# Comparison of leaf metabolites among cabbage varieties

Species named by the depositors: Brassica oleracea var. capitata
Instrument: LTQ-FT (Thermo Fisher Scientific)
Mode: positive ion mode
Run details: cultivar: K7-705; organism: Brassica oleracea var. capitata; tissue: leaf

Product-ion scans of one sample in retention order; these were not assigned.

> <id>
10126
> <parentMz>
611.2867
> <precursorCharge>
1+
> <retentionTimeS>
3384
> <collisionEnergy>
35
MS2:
449.2614: I = 999
398.2438: I = 934
448.2637: I = 437
397.2245: I = 418
450.2872: I = 308
399.2421: I = 278
578.2593: I = 262
579.2509: I = 150
437.2036: I = 149
195.0997: I = 136

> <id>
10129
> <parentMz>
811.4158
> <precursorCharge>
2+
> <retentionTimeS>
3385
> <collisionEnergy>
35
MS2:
737.1476: I = 999
680.1859: I = 534
736.3559: I = 433
788.2563: I = 239
1165.5762: I = 157
680.9724: I = 149
722.7164: I = 148
666.1426: I = 146
1164.5210: I = 139
1222.5885: I = 78

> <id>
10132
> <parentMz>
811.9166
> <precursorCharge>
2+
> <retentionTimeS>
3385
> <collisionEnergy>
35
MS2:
736.8237: I = 999
737.5162: I = 571
680.3380: I = 570
788.6342: I = 261
681.0834: I = 221
1165.5793: I = 208
666.3447: I = 150
722.8796: I = 126
1222.6060: I = 103
794.0649: I = 102

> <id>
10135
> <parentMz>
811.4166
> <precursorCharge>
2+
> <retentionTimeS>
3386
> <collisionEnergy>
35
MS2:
736.7775: I = 999
680.5071: I = 564
737.5529: I = 454
788.5638: I = 270
1165.5682: I = 229
723.2300: I = 226
666.3062: I = 225
679.8801: I = 192
793.9058: I = 141
1222.5491: I = 98

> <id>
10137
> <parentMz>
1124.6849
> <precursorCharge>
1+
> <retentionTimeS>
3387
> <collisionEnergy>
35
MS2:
1066.6321: I = 999
1065.7023: I = 839
1106.5958: I = 273
1105.6578: I = 187
995.5747: I = 65
994.5280: I = 55
1038.6301: I = 39
1095.6511: I = 37
1096.7356: I = 37
1037.6906: I = 29

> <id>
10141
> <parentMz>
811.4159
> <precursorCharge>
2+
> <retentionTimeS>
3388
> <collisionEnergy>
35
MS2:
736.6440: I = 999
680.1430: I = 516
737.4811: I = 242
788.2651: I = 201
1165.6038: I = 140
1164.5725: I = 131
722.7718: I = 126
666.5361: I = 99
680.9744: I = 99
793.5900: I = 73

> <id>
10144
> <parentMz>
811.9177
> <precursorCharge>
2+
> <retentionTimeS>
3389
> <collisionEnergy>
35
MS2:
736.7899: I = 999
680.3166: I = 532
737.5216: I = 405
788.5669: I = 241
1165.5697: I = 210
681.1000: I = 172
723.2426: I = 131
666.2913: I = 110
802.1185: I = 98
1164.5503: I = 90

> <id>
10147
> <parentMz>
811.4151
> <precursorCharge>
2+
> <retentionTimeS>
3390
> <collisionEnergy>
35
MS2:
736.7201: I = 999
680.1249: I = 481
737.5247: I = 187
1164.4911: I = 168
788.2516: I = 136
1165.5840: I = 130
666.1309: I = 129
723.1094: I = 110
680.9400: I = 89
793.1934: I = 66

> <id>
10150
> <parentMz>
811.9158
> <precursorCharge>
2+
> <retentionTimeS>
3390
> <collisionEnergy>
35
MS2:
736.8002: I = 999
737.5401: I = 561
680.1737: I = 433
680.9822: I = 229
788.5607: I = 221
1165.5590: I = 189
723.0228: I = 158
666.3249: I = 142
802.2515: I = 96
1166.6118: I = 89

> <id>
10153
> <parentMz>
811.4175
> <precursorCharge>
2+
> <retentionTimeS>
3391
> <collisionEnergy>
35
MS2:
736.6214: I = 999
680.5158: I = 302
679.7925: I = 289
1164.5188: I = 176
737.4466: I = 171
788.5670: I = 128
787.8906: I = 113
666.1115: I = 112
1165.5760: I = 93
723.1503: I = 87

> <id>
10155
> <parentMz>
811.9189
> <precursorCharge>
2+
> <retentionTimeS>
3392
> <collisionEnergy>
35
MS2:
736.7859: I = 999
737.5329: I = 566
680.2713: I = 467
681.0347: I = 255
1165.5414: I = 193
788.3405: I = 142
788.9951: I = 135
722.8172: I = 133
666.2974: I = 121
793.6984: I = 108

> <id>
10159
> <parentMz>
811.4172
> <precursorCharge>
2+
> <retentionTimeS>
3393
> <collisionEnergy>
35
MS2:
736.7788: I = 999
680.2097: I = 419
737.4958: I = 341
788.5216: I = 207
1165.5653: I = 195
722.8283: I = 169
681.0453: I = 142
666.6431: I = 125
1222.6183: I = 81
1066.5396: I = 73

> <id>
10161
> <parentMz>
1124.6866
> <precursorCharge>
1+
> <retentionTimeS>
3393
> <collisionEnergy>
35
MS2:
1065.6552: I = 999
1066.6396: I = 809
1105.7013: I = 228
1106.6450: I = 211
994.6016: I = 72
995.6560: I = 56
1037.6635: I = 34
1095.6462: I = 32
1038.6666: I = 30
1096.6797: I = 28

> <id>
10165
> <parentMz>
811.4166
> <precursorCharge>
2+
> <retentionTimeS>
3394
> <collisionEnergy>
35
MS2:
736.6300: I = 999
680.5240: I = 287
679.8365: I = 277
1164.5183: I = 170
788.1210: I = 169
737.4308: I = 158
666.1025: I = 119
722.6707: I = 116
1165.5757: I = 106
1065.4768: I = 79

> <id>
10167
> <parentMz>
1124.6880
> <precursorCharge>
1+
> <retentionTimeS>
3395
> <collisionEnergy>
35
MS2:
1066.6167: I = 999
1065.6664: I = 696
1106.6250: I = 254
1105.6685: I = 165
995.6018: I = 82
994.5437: I = 54
1038.7612: I = 36
1096.6646: I = 36
1037.8021: I = 30
1095.6528: I = 25

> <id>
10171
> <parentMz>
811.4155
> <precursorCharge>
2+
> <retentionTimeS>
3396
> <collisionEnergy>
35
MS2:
736.9839: I = 999
680.4772: I = 505
736.2947: I = 341
788.1489: I = 281
679.7833: I = 242
1165.5994: I = 168
666.1315: I = 164
722.6651: I = 160
1164.5457: I = 141
793.4265: I = 133

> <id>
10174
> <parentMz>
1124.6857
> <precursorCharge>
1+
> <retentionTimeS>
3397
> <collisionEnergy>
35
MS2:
1066.5872: I = 999
1065.5850: I = 498
1106.7042: I = 252
1105.6511: I = 112
995.6794: I = 63
994.5786: I = 41
1096.7253: I = 36
1038.6052: I = 35
1095.6505: I = 22
1067.6509: I = 22

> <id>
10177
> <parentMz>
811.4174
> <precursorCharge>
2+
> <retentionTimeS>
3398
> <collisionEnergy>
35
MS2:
736.7260: I = 999
680.1465: I = 550
737.4721: I = 313
788.2618: I = 181
1165.5623: I = 179
666.1843: I = 135
680.9472: I = 132
722.7476: I = 132
1164.5874: I = 130
793.6712: I = 79

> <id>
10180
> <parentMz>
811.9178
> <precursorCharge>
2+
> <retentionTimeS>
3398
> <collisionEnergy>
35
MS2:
736.8309: I = 999
737.5317: I = 609
680.3090: I = 412
788.5804: I = 245
681.0236: I = 240
723.0309: I = 184
1165.5510: I = 180
666.2748: I = 120
1164.6680: I = 107
1166.5333: I = 107

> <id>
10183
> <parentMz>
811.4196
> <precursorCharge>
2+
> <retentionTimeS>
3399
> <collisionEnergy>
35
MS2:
737.0144: I = 999
680.1418: I = 542
736.3161: I = 381
788.2953: I = 168
1165.5608: I = 167
722.7361: I = 163
1164.5286: I = 137
666.1601: I = 130
680.8818: I = 108
789.0081: I = 95

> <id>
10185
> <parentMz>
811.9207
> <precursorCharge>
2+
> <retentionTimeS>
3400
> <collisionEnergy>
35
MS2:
736.8032: I = 999
737.5195: I = 598
680.2918: I = 460
788.5403: I = 271
681.0263: I = 259
1165.5461: I = 209
723.0872: I = 176
666.2549: I = 120
793.7100: I = 99
1166.5417: I = 97

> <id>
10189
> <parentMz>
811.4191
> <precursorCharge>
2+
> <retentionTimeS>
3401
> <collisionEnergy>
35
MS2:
736.7380: I = 999
680.2294: I = 555
737.5899: I = 318
788.5098: I = 291
1165.5186: I = 236
723.0161: I = 157
666.2094: I = 133
680.8938: I = 133
793.6718: I = 95
1164.4558: I = 77

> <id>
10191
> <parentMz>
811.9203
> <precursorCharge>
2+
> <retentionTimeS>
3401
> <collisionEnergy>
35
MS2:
736.7918: I = 999
737.5400: I = 722
680.2444: I = 515
680.9304: I = 383
788.6630: I = 308
1165.5287: I = 203
666.5305: I = 188
1166.5383: I = 145
723.6011: I = 115
802.2281: I = 110

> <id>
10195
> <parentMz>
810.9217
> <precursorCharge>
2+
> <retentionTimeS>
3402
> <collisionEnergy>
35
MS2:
736.6074: I = 999
679.8024: I = 273
680.4536: I = 259
1164.4800: I = 145
666.0739: I = 116
722.6495: I = 115
788.5136: I = 94
1165.6094: I = 91
787.8248: I = 91
793.6321: I = 77

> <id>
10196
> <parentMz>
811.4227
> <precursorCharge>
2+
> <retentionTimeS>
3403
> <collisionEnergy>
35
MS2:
736.6779: I = 999
680.1259: I = 502
788.1590: I = 179
737.5153: I = 144
722.6843: I = 135
1164.5078: I = 122
1165.5337: I = 118
666.4819: I = 103
680.9838: I = 100
793.6211: I = 95

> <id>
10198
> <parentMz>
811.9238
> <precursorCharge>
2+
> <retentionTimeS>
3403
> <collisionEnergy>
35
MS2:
737.0988: I = 999
680.1967: I = 324
788.6311: I = 198
680.9563: I = 192
1165.5684: I = 144
736.3482: I = 105
666.2169: I = 85
793.6204: I = 77
722.8076: I = 75
1166.5492: I = 71

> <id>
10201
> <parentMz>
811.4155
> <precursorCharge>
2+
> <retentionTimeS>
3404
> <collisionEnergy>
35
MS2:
736.9894: I = 999
680.2304: I = 437
788.5107: I = 190
1165.5176: I = 170
680.9860: I = 136
736.3207: I = 132
722.7597: I = 118
793.7466: I = 111
666.0055: I = 83
1164.5442: I = 81

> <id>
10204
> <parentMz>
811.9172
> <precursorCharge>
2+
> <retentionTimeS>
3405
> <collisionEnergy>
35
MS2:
736.7599: I = 999
737.4872: I = 759
680.2885: I = 646
681.0441: I = 326
788.5973: I = 321
1165.6304: I = 185
666.5845: I = 163
793.6600: I = 146
722.8405: I = 124
1164.7261: I = 121

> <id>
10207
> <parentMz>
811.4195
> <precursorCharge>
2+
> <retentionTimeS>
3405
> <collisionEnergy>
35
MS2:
736.6934: I = 999
680.1032: I = 442
737.5277: I = 173
788.1193: I = 166
1165.5471: I = 123
1164.6145: I = 121
680.8945: I = 110
723.0825: I = 95
793.2157: I = 77
666.4988: I = 76

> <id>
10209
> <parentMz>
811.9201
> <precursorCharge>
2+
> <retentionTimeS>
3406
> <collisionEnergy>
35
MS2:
737.4901: I = 999
680.9065: I = 441
788.9771: I = 261
736.6946: I = 236
680.1611: I = 180
1166.6401: I = 167
666.5724: I = 152
1165.5330: I = 135
723.5182: I = 123
794.5712: I = 86

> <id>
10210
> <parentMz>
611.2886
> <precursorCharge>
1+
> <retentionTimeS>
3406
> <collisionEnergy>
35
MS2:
449.2236: I = 999
398.2717: I = 891
448.2272: I = 443
397.2896: I = 429
450.1818: I = 299
578.2454: I = 292
399.2751: I = 249
437.2262: I = 138
579.3055: I = 127
366.2075: I = 118

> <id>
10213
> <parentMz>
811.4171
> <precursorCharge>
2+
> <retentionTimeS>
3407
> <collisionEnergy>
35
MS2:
736.6637: I = 999
680.1432: I = 481
737.4687: I = 241
788.2148: I = 194
1164.5410: I = 144
1165.5278: I = 120
722.6821: I = 113
680.9283: I = 97
666.4536: I = 89
793.2023: I = 74

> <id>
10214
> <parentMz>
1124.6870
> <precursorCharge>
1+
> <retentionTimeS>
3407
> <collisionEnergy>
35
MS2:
1066.6211: I = 999
1065.6396: I = 662
1106.6348: I = 257
1105.6278: I = 145
995.6479: I = 77
994.6066: I = 64
1096.7233: I = 40
1038.6790: I = 33
1037.6981: I = 30
1095.7224: I = 27

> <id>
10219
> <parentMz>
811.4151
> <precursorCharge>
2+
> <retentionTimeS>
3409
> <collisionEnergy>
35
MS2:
736.7205: I = 999
680.1283: I = 429
737.5257: I = 204
788.2536: I = 138
1165.5511: I = 121
680.9608: I = 118
722.7621: I = 116
666.5533: I = 110
1164.5212: I = 89
793.6497: I = 76

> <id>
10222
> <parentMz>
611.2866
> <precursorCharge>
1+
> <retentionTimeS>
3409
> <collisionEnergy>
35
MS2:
449.2210: I = 999
398.2552: I = 868
448.2083: I = 402
397.2010: I = 399
450.1711: I = 384
399.2794: I = 282
578.2201: I = 247
579.3145: I = 145
195.0836: I = 122
437.3311: I = 121

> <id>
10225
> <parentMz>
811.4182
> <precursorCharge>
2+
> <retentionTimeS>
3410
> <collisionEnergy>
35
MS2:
736.5972: I = 999
680.5187: I = 294
679.7859: I = 262
737.4421: I = 164
1164.4995: I = 150
666.0958: I = 140
788.5544: I = 121
722.6376: I = 114
1165.5542: I = 103
787.7951: I = 95

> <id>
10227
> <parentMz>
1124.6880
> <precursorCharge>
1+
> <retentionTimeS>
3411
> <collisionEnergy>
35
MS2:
1066.6000: I = 999
1065.6893: I = 318
1106.6858: I = 255
1105.8395: I = 77
995.6332: I = 67
1096.5967: I = 39
1038.6904: I = 34
994.7072: I = 26
1067.5720: I = 20
864.4929: I = 20

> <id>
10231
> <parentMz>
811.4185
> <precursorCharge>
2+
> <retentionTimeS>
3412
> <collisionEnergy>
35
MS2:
736.6316: I = 999
680.5158: I = 344
737.4564: I = 242
679.8276: I = 197
788.2314: I = 157
722.7761: I = 137
1165.5522: I = 127
1164.4707: I = 121
666.4856: I = 77
788.9410: I = 67

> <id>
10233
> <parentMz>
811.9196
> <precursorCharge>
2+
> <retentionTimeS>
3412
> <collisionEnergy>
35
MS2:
736.7855: I = 999
680.2758: I = 428
737.5202: I = 399
788.5472: I = 235
1165.5300: I = 202
681.0150: I = 193
723.0521: I = 164
666.5043: I = 158
794.0500: I = 101
1222.6416: I = 100

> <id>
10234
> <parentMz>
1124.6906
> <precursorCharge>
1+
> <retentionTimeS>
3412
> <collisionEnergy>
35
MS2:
1066.6094: I = 999
1065.6915: I = 921
1106.6532: I = 268
1105.6869: I = 203
995.6017: I = 78
994.5427: I = 63
1096.7527: I = 37
1038.6047: I = 32
1095.5881: I = 32
1037.6263: I = 29

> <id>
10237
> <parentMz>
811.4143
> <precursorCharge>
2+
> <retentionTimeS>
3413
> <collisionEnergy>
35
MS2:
736.7695: I = 999
680.2444: I = 457
737.4463: I = 294
788.4027: I = 216
1165.5420: I = 201
666.2683: I = 149
681.0182: I = 131
1164.5104: I = 114
1222.4181: I = 95
722.7292: I = 95

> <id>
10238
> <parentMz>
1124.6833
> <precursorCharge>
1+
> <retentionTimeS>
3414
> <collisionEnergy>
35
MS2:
1066.6454: I = 999
1065.7560: I = 420
1106.6663: I = 286
995.5760: I = 80
1105.6653: I = 57
1038.6130: I = 44
1096.5836: I = 33
994.5481: I = 27
1067.7546: I = 22
864.4607: I = 18

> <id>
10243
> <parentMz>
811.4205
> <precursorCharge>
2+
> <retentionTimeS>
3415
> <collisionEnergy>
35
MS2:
736.9915: I = 999
680.2337: I = 358
681.0193: I = 200
788.5224: I = 185
1165.5332: I = 128
722.8019: I = 84
1222.6044: I = 81
666.2086: I = 76
793.7000: I = 69
1066.4673: I = 57

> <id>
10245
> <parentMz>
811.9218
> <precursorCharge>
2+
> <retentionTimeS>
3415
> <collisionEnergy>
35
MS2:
737.4871: I = 999
736.7416: I = 862
680.1738: I = 448
680.8945: I = 443
789.0262: I = 314
1165.5986: I = 205
666.4938: I = 200
788.3094: I = 170
1166.5720: I = 148
723.4949: I = 126

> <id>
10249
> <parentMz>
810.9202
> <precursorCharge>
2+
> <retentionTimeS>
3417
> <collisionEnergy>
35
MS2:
736.5756: I = 999
680.1071: I = 556
788.0967: I = 221
1164.5239: I = 165
793.2624: I = 113
665.9894: I = 110
1165.6078: I = 104
737.5421: I = 99
722.3927: I = 94
1221.5402: I = 88

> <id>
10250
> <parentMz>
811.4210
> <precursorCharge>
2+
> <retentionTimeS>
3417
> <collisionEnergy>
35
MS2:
736.6276: I = 999
680.5820: I = 384
679.8112: I = 268
737.4630: I = 212
788.2003: I = 209
1164.4783: I = 160
666.1277: I = 126
1165.5544: I = 124
723.1105: I = 92
1065.4978: I = 81

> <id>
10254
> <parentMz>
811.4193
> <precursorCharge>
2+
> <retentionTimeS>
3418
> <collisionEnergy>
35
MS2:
736.6414: I = 999
680.2083: I = 600
737.4537: I = 195
788.1450: I = 192
1164.5151: I = 161
722.6808: I = 147
1165.5236: I = 132
666.1048: I = 118
793.5879: I = 87
1065.4816: I = 73

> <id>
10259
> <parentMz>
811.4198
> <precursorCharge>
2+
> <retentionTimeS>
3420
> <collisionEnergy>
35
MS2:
736.6402: I = 999
680.1198: I = 449
788.2165: I = 159
737.5261: I = 143
1164.4795: I = 134
722.6898: I = 128
1165.5259: I = 125
680.9956: I = 95
666.4949: I = 84
793.6487: I = 84

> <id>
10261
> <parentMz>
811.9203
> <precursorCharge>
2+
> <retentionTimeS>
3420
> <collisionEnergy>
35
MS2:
737.5523: I = 999
736.7365: I = 818
680.1938: I = 436
680.9804: I = 388
788.7051: I = 279
1165.5640: I = 225
794.1345: I = 179
1166.5603: I = 165
666.6699: I = 151
723.6241: I = 118
